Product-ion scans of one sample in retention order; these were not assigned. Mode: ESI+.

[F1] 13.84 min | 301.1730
BEGIN PEAKS
mz[96.077]=14
mz[125.021]=39
mz[140.068]=100
mz[184.094]=49
END PEAKS

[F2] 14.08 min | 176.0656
BEGIN PEAKS
mz[133.088]=27
mz[176.069]=100
END PEAKS

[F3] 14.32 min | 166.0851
BEGIN PEAKS
mz[58.066]=36
mz[103.052]=3
mz[120.084]=1
mz[122.094]=21
mz[166.084]=100
END PEAKS

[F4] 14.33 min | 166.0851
BEGIN PEAKS
mz[58.065]=17
mz[122.093]=17
mz[124.084]=1
mz[166.084]=100
END PEAKS

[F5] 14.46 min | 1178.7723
BEGIN PEAKS
mz[226.951]=61
mz[362.925]=10
mz[430.914]=30
mz[498.893]=10
mz[566.889]=14
mz[634.880]=20
mz[702.863]=21
mz[770.849]=47
mz[838.841]=31
mz[906.824]=100
mz[941.307]=9
mz[941.822]=7
mz[974.812]=65
mz[975.308]=8
mz[975.830]=6
mz[1008.808]=41
mz[1009.311]=18
mz[1009.812]=7
mz[1042.800]=81
mz[1043.305]=9
mz[1043.802]=7
mz[1076.794]=40
mz[1077.308]=14
mz[1110.790]=64
mz[1111.295]=12
mz[1111.781]=9
mz[1144.776]=10
mz[1178.780]=19
END PEAKS

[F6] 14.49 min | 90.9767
BEGIN PEAKS
mz[46.986]=100
mz[47.434]=6
mz[53.253]=22
mz[65.038]=77
END PEAKS

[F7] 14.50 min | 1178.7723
BEGIN PEAKS
mz[158.964]=17
mz[226.951]=51
mz[362.924]=14
mz[430.915]=42
mz[498.900]=7
mz[566.886]=22
mz[634.874]=19
mz[702.863]=37
mz[770.853]=54
mz[838.843]=34
mz[839.846]=7
mz[872.828]=17
mz[906.826]=100
mz[907.830]=14
mz[940.821]=16
mz[974.815]=58
mz[975.315]=8
mz[1008.807]=32
mz[1009.311]=10
mz[1009.805]=10
mz[1042.800]=76
mz[1043.303]=14
mz[1076.785]=29
mz[1077.792]=13
mz[1110.789]=33
mz[1144.760]=6
mz[1145.278]=7
mz[1178.772]=25
END PEAKS

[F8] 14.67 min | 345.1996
BEGIN PEAKS
mz[45.034]=3
mz[69.067]=2
mz[125.021]=41
mz[184.094]=100
mz[184.893]=2
mz[210.049]=17
END PEAKS

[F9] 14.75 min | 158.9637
BEGIN PEAKS
mz[46.029]=84
mz[46.055]=3
mz[90.975]=100
mz[154.257]=17
END PEAKS

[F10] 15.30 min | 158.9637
BEGIN PEAKS
mz[46.988]=53
mz[90.977]=100
mz[91.007]=4
mz[105.070]=26
mz[132.079]=23
END PEAKS

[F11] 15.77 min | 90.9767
BEGIN PEAKS
mz[46.987]=100
mz[47.014]=3
mz[65.038]=94
END PEAKS

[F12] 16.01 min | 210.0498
BEGIN PEAKS
mz[55.052]=34
mz[55.084]=1
mz[151.115]=3
mz[210.050]=100
END PEAKS

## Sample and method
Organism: Homo sapiens
Instrument: 6545 Q-TOF LC/MS
Dose: 10 uL injection
Study: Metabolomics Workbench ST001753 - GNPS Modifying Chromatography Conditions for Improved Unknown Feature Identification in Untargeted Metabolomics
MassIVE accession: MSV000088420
